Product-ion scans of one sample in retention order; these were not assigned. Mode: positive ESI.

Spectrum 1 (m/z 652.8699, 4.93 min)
569.3116:23 525.2850:28 507.2748:18 481.2649:30 463.2426:28 438.2421:18 437.2354:54 419.2184:20 393.2073:23 385.1859:17 375.2017:17 349.1852:46 305.1591:49 276.1358:17 261.1324:21 243.1270:20 229.1537:17 217.1017:33 215.1400:32 177.1134:61 155.0733:26 137.0611:17 136.0789:19 133.0871:100 120.0821:22 117.0893:17 113.0612:23 111.0451:23

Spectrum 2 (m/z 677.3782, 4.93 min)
675.3600:64 674.8533:49 674.3539:100 589.2783:27 522.1195:31 481.2727:35 449.1922:46 438.2350:31 393.2074:53 350.1386:51 305.1573:34 287.1420:35 278.1411:28 261.1246:39 243.1224:48 229.1535:27 221.1355:32 217.1054:51 207.1156:29 177.1115:60 173.0814:27 159.0924:29 155.0709:40 141.0561:29 137.0588:67 133.0861:97 129.0979:28 117.0928:29

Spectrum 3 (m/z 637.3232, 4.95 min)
637.3229:28 513.2414:4 512.2406:13 470.2641:7 469.2558:21 345.1744:20 344.1721:100 343.1653:34 271.1401:4

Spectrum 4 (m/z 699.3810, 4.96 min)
699.3793:100 697.8651:8 697.3814:10 696.8665:8 696.3890:5 696.3529:13 525.2919:6 482.2598:6 480.6808:5 467.0596:5 441.2893:6 437.2367:7 432.2002:5 401.2110:5 393.2082:8 349.1933:8 341.1011:5 283.1758:6 261.1346:9 226.1135:6 218.0947:6 178.1172:6 177.1120:6 147.0718:5 137.0564:5 133.0869:23 120.0805:7 113.0552:5

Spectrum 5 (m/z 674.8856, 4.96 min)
653.3339:25 652.3448:26 569.3114:29 525.2919:29 481.2614:62 438.2574:22 437.2327:53 435.2171:26 393.2122:55 375.2023:19 371.2007:19 349.1826:65 331.1843:23 305.1562:52 283.1788:18 261.1312:51 243.1245:42 219.1174:34 217.1030:26 203.1113:21 201.1144:23 199.0983:21 177.1103:61 155.0669:23 144.0835:22 137.0612:36 133.0850:100 111.0440:39

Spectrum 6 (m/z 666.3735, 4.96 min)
569.3106:25 525.2862:53 482.2625:36 481.2620:65 437.2365:73 435.2248:20 419.2309:23 393.2095:42 349.1814:53 331.1719:24 305.1607:30 272.1820:22 261.1294:31 243.1291:40 239.1495:25 217.1037:40 215.1404:24 199.0953:25 195.1219:26 187.1042:21 185.1276:19 177.1106:83 175.0953:23 155.0635:20 140.0762:21 137.0596:28 133.0863:100 111.0424:27

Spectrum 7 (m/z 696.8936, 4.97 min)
653.3375:23 613.3216:33 566.7844:20 448.2186:23 437.2305:43 419.2284:21 393.2104:27 383.1436:18 371.1754:21 356.1313:21 349.1836:26 337.0993:33 331.1770:21 305.1533:20 287.1429:35 285.1375:22 283.1801:24 261.1275:27 228.1356:24 227.1728:25 215.1383:22 215.0948:24 177.1083:45 165.0499:20 155.0780:21 136.0780:22 133.0860:100 125.0702:18

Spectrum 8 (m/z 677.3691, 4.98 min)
677.3643:100 675.8649:2 675.3583:6 674.8583:7 674.3560:11 569.3096:2 555.2831:2 525.2793:2 482.2662:2 481.2613:7 438.2397:3 437.2318:6 419.2263:2 393.2129:4 349.1831:5 331.1750:2 305.1561:5 269.1387:2 261.1281:3 245.1383:2 243.1209:3 201.1133:2 177.1130:8 155.0710:2 137.0597:3 136.0750:2 133.0869:7 111.0466:2

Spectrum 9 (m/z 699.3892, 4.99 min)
697.3689:28 696.8705:37 696.3752:69 481.2542:22 455.3125:17 437.2367:15 393.2092:21 375.2032:22 323.0855:16 305.1637:14 287.1473:20 263.1378:17 261.1331:18 229.1093:13 221.1346:13 210.1143:21 201.1237:14 199.0963:16 187.1406:15 177.1107:18 159.0977:15 155.0868:16 155.0705:17 151.0940:13 134.0858:22 133.0863:100 131.0760:14 111.0439:25

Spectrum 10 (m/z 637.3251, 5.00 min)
637.3255:33 635.3013:7 549.7744:6 512.3063:7 512.2386:14 510.2215:9 471.2494:7 470.2692:10 469.2583:12 387.2048:8 363.7230:6 355.1849:6 346.1809:8 345.1759:13 344.1727:100 343.1646:41 337.1833:6 336.7067:6 323.1262:9 303.1309:7 296.1906:6 271.1420:7 240.8582:6 229.1506:6 199.1505:13 180.1036:6 136.0740:8 129.1028:6

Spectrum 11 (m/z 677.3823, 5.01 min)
674.8630:62 674.3588:72 525.2914:27 481.2599:37 437.2372:26 393.2122:26 331.1717:31 305.1527:26 287.1490:22 261.1271:24 243.1220:21 239.1483:18 221.1363:30 217.1002:20 213.1605:19 199.0952:25 195.1212:20 177.1123:74 175.0969:39 155.0701:39 137.0595:37 136.0773:22 135.0748:19 133.0859:100 131.0726:38 113.0611:20 111.0450:20 95.0498:18

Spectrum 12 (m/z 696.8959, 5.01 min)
653.3564:18 569.3083:16 525.2883:26 482.2645:20 481.2604:35 437.2321:28 433.2026:17 419.2274:23 415.1983:15 393.2098:38 383.1418:21 349.1826:29 305.1573:27 293.1750:15 287.1446:22 261.1298:18 244.1298:15 243.1181:18 201.1196:22 199.0961:24 177.1133:43 173.1292:18 173.0777:24 171.0797:16 155.0710:38 137.0627:16 133.0861:100 129.1043:19

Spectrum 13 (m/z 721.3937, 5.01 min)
721.3910:100 719.8848:5 719.3770:7 718.8813:11 718.3732:16 593.3260:5 569.3197:6 547.2705:5 525.2832:10 481.2607:10 472.2302:5 437.2336:8 376.2043:6 349.1817:7 332.1843:5 287.1499:8 283.1746:5 261.1238:6 229.1607:7 212.1041:5 201.1257:7 177.1119:7 175.0980:5 137.0593:10 133.0874:25 131.0710:8 120.0793:5 98.0622:7

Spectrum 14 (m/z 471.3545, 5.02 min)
469.1877:8 437.2373:13 349.1879:10 346.1830:27 346.1275:12 345.1791:100 344.1710:12 335.0979:8 303.1702:8 285.1570:19 273.1510:8 269.1320:9 245.1844:10 233.0691:14 227.1744:19 213.1678:11 199.1780:18 189.1667:12 189.0446:16 182.0922:28 180.1015:20 166.0851:22 160.0433:8 156.0779:8 126.0909:19 120.0845:8 110.0709:15 105.0706:8

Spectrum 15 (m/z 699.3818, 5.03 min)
699.3780:100 697.3705:10 696.8702:10 696.3647:14 674.3695:2 569.3174:3 526.2848:3 525.2915:2 482.2686:3 481.2582:6 437.2370:7 393.2133:4 375.1996:3 350.1783:2 349.1807:3 305.1583:4 287.1496:4 261.1317:3 243.1208:4 199.0992:2 187.1090:2 177.1130:4 173.1257:2 155.0709:2 134.0855:2 133.0859:13 131.0739:3 120.0813:2

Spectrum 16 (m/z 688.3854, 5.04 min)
682.3363:17 613.3477:17 569.3196:28 549.2844:30 525.2875:63 482.2652:24 481.2584:62 437.2361:55 393.2045:52 349.1822:34 345.1422:20 305.1526:48 287.1506:25 261.1316:22 246.1868:17 229.1507:17 202.0919:20 199.0964:21 177.1127:39 175.0974:17 169.0928:20 144.0787:18 137.0594:42 133.0868:100 129.1054:17 120.0841:29 113.0636:19 95.0500:16

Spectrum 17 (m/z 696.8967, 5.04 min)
674.8528:12 569.3123:17 526.2964:12 525.2850:32 481.2580:65 463.2366:16 437.2362:26 419.2285:15 394.2104:20 393.2070:40 375.2007:12 349.1838:16 327.2043:21 327.1627:13 305.1563:28 287.1465:15 261.1308:20 243.1222:15 217.1030:22 195.1246:15 177.1117:39 173.0785:16 166.0885:11 155.0708:47 137.0585:14 133.0865:100 131.0724:22 129.0998:16

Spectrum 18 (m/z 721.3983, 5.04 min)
721.3893:100 719.8802:4 719.3807:10 718.8798:7 718.3774:17 698.3553:3 655.3548:5 525.2905:5 507.2676:3 481.2607:6 463.2553:3 438.2347:4 437.2355:6 419.2270:5 393.2068:6 375.2059:3 349.1851:4 287.1449:5 283.1739:4 261.1307:3 239.1480:5 239.1149:3 195.1260:4 181.0913:5 177.1120:9 155.0723:8 137.0597:4 133.0854:9

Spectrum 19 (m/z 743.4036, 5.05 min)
743.4048:100 741.8936:8 741.4009:12 740.8982:10 740.4015:14 699.3986:5 507.2686:5 481.2615:8 463.2547:5 437.2341:12 393.2054:8 375.2007:4 371.2272:5 349.1803:5 331.1716:7 305.1530:7 261.1282:5 236.1182:5 229.0514:6 217.1036:6 180.1015:5 178.1198:5 177.1106:4 155.0679:7 133.0869:7 133.0578:5 131.0681:6 125.0604:4

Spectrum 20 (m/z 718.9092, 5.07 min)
569.3121:32 526.2982:19 525.2875:23 481.2619:56 437.3104:21 437.2351:37 394.2103:16 393.2101:50 349.1815:46 331.1798:17 287.1487:27 243.1243:19 229.0505:17 217.1054:22 215.1370:16 195.1208:19 187.1115:27 177.1113:100 175.0986:30 173.0783:18 155.0716:48 137.0609:20 133.0871:97 131.0712:17 126.0515:22 113.0602:18 111.0453:23 89.0633:28

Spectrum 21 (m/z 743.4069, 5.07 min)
743.4022:100 741.8841:8 741.4026:12 741.3923:7 740.8993:15 740.3939:16 677.3743:6 656.6219:6 613.3391:5 555.1792:5 526.2915:5 525.2838:7 482.2548:5 481.2608:6 437.2314:10 393.2029:8 331.1736:9 288.1398:5 251.0982:8 239.1498:12 225.1160:7 219.1171:5 199.0957:6 189.1064:5 177.1087:15 155.0710:9 133.0861:31 111.0455:8

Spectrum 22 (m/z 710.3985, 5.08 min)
614.3344:32 569.3127:68 557.3143:39 535.2925:30 526.2933:31 525.2891:84 482.2603:26 481.2623:49 438.2423:45 437.2334:69 394.2133:29 393.2091:68 349.1832:85 323.1723:32 305.1569:49 261.1259:47 245.1158:31 244.1273:27 243.1215:61 229.0446:27 226.1183:30 195.1136:56 177.1111:69 144.0779:28 133.0865:100 129.1052:29 120.0794:25 111.0437:36

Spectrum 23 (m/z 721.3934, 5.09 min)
721.3910:100 719.3929:7 718.8803:12 718.3860:16 570.3130:3 569.3079:5 526.2999:4 525.2860:4 507.2787:3 481.2579:5 437.2345:7 419.2222:3 393.2077:4 349.1851:6 331.1713:4 313.1630:4 305.1565:4 287.1476:3 261.1293:6 243.1223:4 221.1393:4 217.1062:3 177.1110:12 155.0699:5 137.0619:4 134.0896:3 133.0850:16 111.0497:3

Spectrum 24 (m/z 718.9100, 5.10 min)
613.3403:18 525.2952:26 481.2605:33 463.2662:19 437.2355:29 393.2128:23 359.1264:17 349.1801:27 331.1782:18 327.2026:21 305.1551:30 287.1430:16 283.1783:16 261.1291:28 229.1554:17 195.1211:21 177.1121:75 175.0955:20 173.0780:23 166.0892:21 155.0714:28 144.0777:24 137.0600:21 135.0742:18 133.0864:100 131.0682:18 117.0888:22 113.0605:19

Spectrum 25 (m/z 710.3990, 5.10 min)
614.3362:35 613.3464:29 525.2861:78 481.2622:82 460.2812:27 438.2425:51 437.2333:100 393.2037:58 375.2052:30 349.1860:88 346.1393:54 305.1554:28 287.1416:27 235.1071:45 229.1547:26 221.1062:29 217.1060:37 215.1395:39 212.1039:34 201.1040:25 195.1154:26 180.1018:28 177.1136:70 175.0968:30 155.0704:30 137.0590:29 133.0861:87 120.0803:45

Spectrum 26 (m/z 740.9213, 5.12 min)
719.3769:12 586.2896:11 570.3463:12 569.3102:31 526.2985:11 525.2889:52 507.2711:13 482.2659:16 481.2611:27 437.2343:38 393.2091:41 375.2012:13 349.1865:22 305.1535:33 287.1501:11 270.1891:15 265.1621:11 230.1091:18 221.1371:13 217.1051:23 215.1376:19 177.1104:47 171.1167:12 155.0692:18 137.0584:11 133.0861:100 131.0712:19 111.0452:23

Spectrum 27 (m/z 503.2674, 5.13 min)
503.2653:95 501.5927:79 501.2596:83 482.2608:35 481.2579:97 477.2425:54 437.2345:100 349.1853:81 345.1385:35 337.1117:39 305.1572:53 303.1173:52 277.0923:68 261.1239:55 259.1111:37 251.0798:36 249.0401:41 229.0540:43 207.0493:55 199.0962:37 177.1089:41 168.0974:36 166.0883:41 159.0904:35 137.0575:38 136.0760:35 133.0864:96 120.0797:49

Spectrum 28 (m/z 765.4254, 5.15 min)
765.4163:100 763.9120:3 763.4202:7 762.9122:12 762.4030:13 569.3102:5 525.2853:6 481.2584:6 437.2366:11 393.2065:6 349.1787:7 331.1742:8 305.1572:5 287.1422:4 261.1252:4 243.1248:5 239.1484:5 229.1596:3 221.1403:3 189.1280:3 177.1111:9 175.0969:7 155.0696:3 137.0597:4 133.0869:17 131.0731:4 120.0828:3 113.0611:5

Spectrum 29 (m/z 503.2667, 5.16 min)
501.6008:37 482.2611:51 481.2611:100 438.2313:32 437.2315:56 435.2153:28 393.2095:35 382.1345:28 349.1808:35 321.1213:35 316.0420:28 306.1605:28 305.1559:46 287.1481:38 277.0864:33 268.1287:27 261.1290:36 251.0792:44 231.0206:29 228.0932:27 219.1466:38 217.1032:38 207.0598:40 199.1039:59 189.0413:38 177.1074:38 136.0760:26 133.0865:49

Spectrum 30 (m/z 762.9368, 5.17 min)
613.3450:26 570.3144:22 569.3144:23 551.3029:14 526.2897:15 525.2888:42 482.2658:18 481.2617:74 437.2357:45 393.2119:41 375.1917:16 353.2142:16 349.1833:27 331.1702:22 305.1579:39 261.1313:16 221.1382:18 217.1061:15 212.1040:15 177.1124:46 176.0983:18 175.0966:26 155.0705:21 144.0780:17 133.0867:100 131.0701:14 109.0671:19 99.0473:14

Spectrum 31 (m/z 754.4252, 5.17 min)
741.3938:29 693.3577:27 613.3362:24 569.3104:30 525.2873:54 481.2614:46 438.2348:34 437.2335:44 419.2202:22 394.2110:22 393.2088:47 349.1864:26 331.1721:34 305.1580:36 261.1313:38 244.1213:27 243.1201:33 239.1509:21 229.1537:24 217.1005:27 195.1225:20 177.1115:50 175.0962:21 173.0762:24 169.1336:22 155.0675:34 133.0865:100 111.0447:20

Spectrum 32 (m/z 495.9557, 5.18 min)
475.3582:41 452.2129:22 437.2294:27 349.1930:19 306.1518:19 287.1976:17 287.1435:18 283.1674:20 253.1394:17 243.1247:33 184.0722:39 182.0884:19 177.1123:39 175.1010:20 167.0376:18 166.0631:18 161.1295:17 155.0692:25 145.0659:19 137.0589:38 134.0871:23 133.0860:100 131.0699:18 129.1013:20 120.0800:24 119.0527:21 111.0452:54 95.0489:19

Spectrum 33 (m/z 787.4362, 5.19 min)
787.4304:100 785.9296:3 785.4271:10 784.9283:14 784.4226:16 657.3615:4 569.3137:5 525.2885:4 481.2634:6 437.2367:6 393.2029:5 349.1865:5 305.1568:3 261.1318:4 233.0777:3 225.1143:4 221.1359:3 219.1496:3 217.1000:3 205.0961:3 177.1104:8 175.1005:3 155.0717:4 143.0759:3 135.0891:3 134.0886:4 133.0856:15 111.0448:4

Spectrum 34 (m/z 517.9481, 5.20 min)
517.9427:36 505.2528:31 486.2715:46 482.2606:29 481.2613:93 438.2403:39 437.2337:85 410.2010:33 393.2116:92 391.2003:28 356.1347:30 349.1806:70 277.1006:38 276.1246:28 261.1349:60 242.1847:28 233.0682:43 217.1011:41 205.0162:28 196.1079:33 168.1058:30 166.0876:27 161.1304:35 150.0906:31 144.0802:28 136.0763:29 133.0852:100 110.0686:28

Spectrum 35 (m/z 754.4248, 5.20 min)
716.3544:19 613.3373:25 570.3273:27 569.3154:35 535.1714:27 525.2887:72 481.2549:28 438.2387:25 393.2007:56 357.1934:22 349.1784:50 305.1843:21 305.1561:20 249.1540:19 230.1082:31 227.1017:19 221.1333:23 217.1208:20 203.1055:21 181.0855:24 180.1008:33 178.1196:21 177.1128:54 173.0845:33 155.1007:19 155.0706:75 136.0726:29 133.0855:100

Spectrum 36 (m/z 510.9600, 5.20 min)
481.2527:20 438.2271:23 437.2328:32 436.2176:14 393.2061:22 315.1708:18 305.1519:23 292.0854:14 287.1487:20 277.1017:16 269.1180:18 229.1475:15 211.1111:15 200.1025:18 199.0941:35 189.0444:19 182.0874:19 177.1124:32 175.0968:18 155.0728:22 153.0576:19 137.0600:34 135.0730:18 133.0854:100 113.0620:21 111.0452:22 109.0308:17 99.0446:14

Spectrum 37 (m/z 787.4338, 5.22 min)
787.4312:100 785.9297:4 785.4293:8 784.9235:13 784.4269:16 591.3000:5 570.3159:4 569.3162:5 526.2773:3 525.2889:11 507.2868:4 503.2414:4 482.2740:3 481.2664:6 437.2350:11 393.2095:13 349.1860:5 331.1725:5 305.1569:6 283.1759:3 261.1290:4 243.1140:3 177.1127:11 166.0898:5 155.0708:4 137.0569:4 134.0924:4 133.0869:18

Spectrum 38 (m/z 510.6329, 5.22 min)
481.2616:27 437.2372:20 393.2079:48 336.1779:19 327.2026:25 287.1433:23 277.1609:22 269.1517:19 239.1494:28 219.1272:23 217.1037:23 203.0672:20 200.0692:20 195.1208:20 181.0539:20 177.1112:100 175.0926:34 155.0715:24 137.0579:59 133.0870:95 131.0713:23 129.1044:27 113.0603:37 111.0460:37 110.0734:20 109.0669:19 102.0650:33 99.0451:34

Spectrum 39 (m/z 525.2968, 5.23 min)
525.2919:39 482.2612:27 481.2664:67 437.2339:73 393.2140:52 371.2196:22 370.0688:25 365.1559:25 305.1530:38 283.1725:23 277.1364:25 241.1698:23 239.1446:27 233.0683:24 202.0826:25 199.0980:36 182.0825:23 177.1118:53 173.0758:29 159.0876:23 157.0755:26 155.0686:28 144.0736:23 137.0599:78 133.0874:100 120.0806:41 113.0617:25 111.0472:23

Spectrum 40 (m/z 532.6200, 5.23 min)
532.6188:69 530.9465:46 530.6104:39 525.2863:59 503.2523:36 482.2693:38 481.2637:39 479.2474:28 463.2502:28 438.2391:44 437.2334:100 436.2245:29 393.2067:74 350.1896:26 349.1832:49 333.1938:25 287.1411:47 277.0970:38 261.1311:39 243.1248:30 233.0686:55 201.1249:26 180.1023:46 177.1133:46 170.0621:27 159.0913:32 133.0886:39 111.0459:27

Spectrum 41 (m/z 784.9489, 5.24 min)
783.3553:14 613.3408:20 569.3137:24 525.2897:49 508.2833:19 481.2578:46 438.2471:14 437.2340:26 419.2228:17 393.2114:29 375.2123:13 371.2241:14 357.1866:17 349.1799:22 331.1743:13 287.1526:15 265.1667:17 243.1234:16 217.1191:18 199.1043:25 177.1123:31 175.0958:18 155.0674:23 137.0567:15 133.0867:100 131.0678:16 129.1004:15 111.0429:13

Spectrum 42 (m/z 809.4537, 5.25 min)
809.4533:100 807.9521:5 807.4449:8 806.9432:8 806.4365:15 613.3424:5 569.3142:5 525.2910:4 481.2635:8 477.2481:3 463.2598:4 437.2429:5 419.2286:3 393.2141:6 384.1030:3 377.2038:3 375.2074:5 327.2062:4 305.1584:6 243.1306:3 217.1214:3 193.1006:3 177.1126:8 177.0830:3 166.0880:3 155.0717:5 153.0582:3 133.0885:21

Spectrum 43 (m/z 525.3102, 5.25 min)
482.2625:16 481.2664:19 437.2427:33 393.2101:16 349.1865:38 319.0488:14 305.1719:17 283.1821:16 243.1228:14 230.1612:14 199.0978:14 180.1020:14 177.1135:30 168.1041:14 156.0737:16 155.0717:25 153.0566:23 137.0619:50 136.0771:19 134.0934:13 133.0876:100 131.0701:14 124.0816:16 120.0823:28 113.0602:30 111.0464:25 102.0679:20 95.0516:15

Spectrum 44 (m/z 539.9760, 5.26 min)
525.2911:72 481.2614:63 438.2440:23 437.2382:52 435.2247:18 393.2180:29 392.2055:17 357.1688:21 293.1423:19 287.1454:17 261.1370:27 251.0862:17 247.1003:20 233.0735:18 222.0894:17 217.1008:17 211.1082:17 199.0993:20 195.1245:18 177.1140:67 175.0971:20 155.0714:36 144.0807:22 137.0612:42 133.0862:100 131.0707:32 115.0516:20 99.0434:18

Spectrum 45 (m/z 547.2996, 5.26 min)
545.6254:67 545.2928:53 525.2960:63 501.2658:23 482.2737:29 481.2656:100 437.2403:65 393.2104:63 365.1507:29 349.1899:76 329.1521:26 305.1613:64 277.1007:25 261.1334:44 243.1224:36 233.0693:26 229.1003:23 221.1376:31 217.1053:30 208.1008:26 189.0444:34 177.1131:44 166.0888:34 155.0756:25 144.0812:28 133.0873:62 129.1071:28 125.0593:22

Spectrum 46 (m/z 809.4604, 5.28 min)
809.4598:100 807.9520:7 807.4646:13 806.9419:8 806.4473:18 593.3218:6 525.2944:9 507.2880:6 481.2711:7 463.2517:7 437.2414:9 394.2208:7 393.2149:9 349.1898:6 348.1602:6 331.1761:11 300.1548:9 287.1582:9 261.1352:12 243.1328:6 219.1307:6 177.1144:21 173.0809:11 155.0727:8 133.0889:42 113.0619:8 111.0462:9 109.0286:7

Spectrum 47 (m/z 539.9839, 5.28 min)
525.2949:17 507.2659:12 482.2700:12 481.2686:20 463.2527:15 438.2605:11 437.2394:18 419.2372:14 393.2155:12 357.1688:12 348.1698:13 322.1173:11 305.1598:18 283.1780:13 276.1527:11 251.0867:17 239.1573:11 210.1160:18 201.1257:13 177.1147:16 166.0918:17 164.0730:11 155.0718:19 137.0600:19 133.0888:100 131.0780:16 120.0825:17 111.0467:34

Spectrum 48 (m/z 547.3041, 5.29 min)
547.3018:47 545.6154:33 545.2792:41 525.2955:46 481.2679:100 461.2449:22 438.2494:57 437.2424:78 394.2317:28 393.2099:69 391.2002:27 350.1904:33 349.1845:33 305.1563:29 243.1281:33 218.1182:23 217.1351:24 189.0436:23 187.1460:23 180.1043:23 177.1128:41 175.0979:22 155.0764:29 144.1213:23 144.0758:23 139.0739:22 133.0860:53 111.0448:33

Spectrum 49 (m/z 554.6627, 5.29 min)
533.7879:35 525.2948:55 493.2588:21 489.2581:29 481.2708:55 479.2476:29 459.2333:21 437.2399:44 393.2172:21 375.2085:24 349.1879:21 305.1630:32 269.1225:19 261.1313:31 229.1550:38 221.1367:34 217.1079:30 181.0843:21 177.1147:46 173.1333:24 173.0845:22 155.0747:19 137.0614:43 134.0913:23 133.0880:100 113.0621:29 111.0463:36 102.0703:20

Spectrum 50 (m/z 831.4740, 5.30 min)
831.4726:100 829.9604:7 829.4755:4 828.9722:9 828.4769:7 614.3475:4 613.3487:6 570.3383:4 569.3187:7 526.2966:5 481.2748:4 437.2378:8 393.2165:7 381.1420:4 375.2089:6 349.1858:5 331.1716:5 309.1566:6 305.1580:5 283.1560:6 243.1290:4 225.1182:7 215.1410:5 177.1145:6 160.0973:4 155.0769:5 136.0828:4 133.0888:14

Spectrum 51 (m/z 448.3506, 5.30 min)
432.3441:7 431.3427:30 430.3389:100 294.1511:4 273.2255:6 255.2163:5 161.1345:8 128.0736:10

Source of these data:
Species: Homo sapiens
Acquired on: maXis
Study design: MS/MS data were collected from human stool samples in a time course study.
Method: maXis instrument, MS/MS
Material: stool
Data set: Human Stool Study from Human Stool
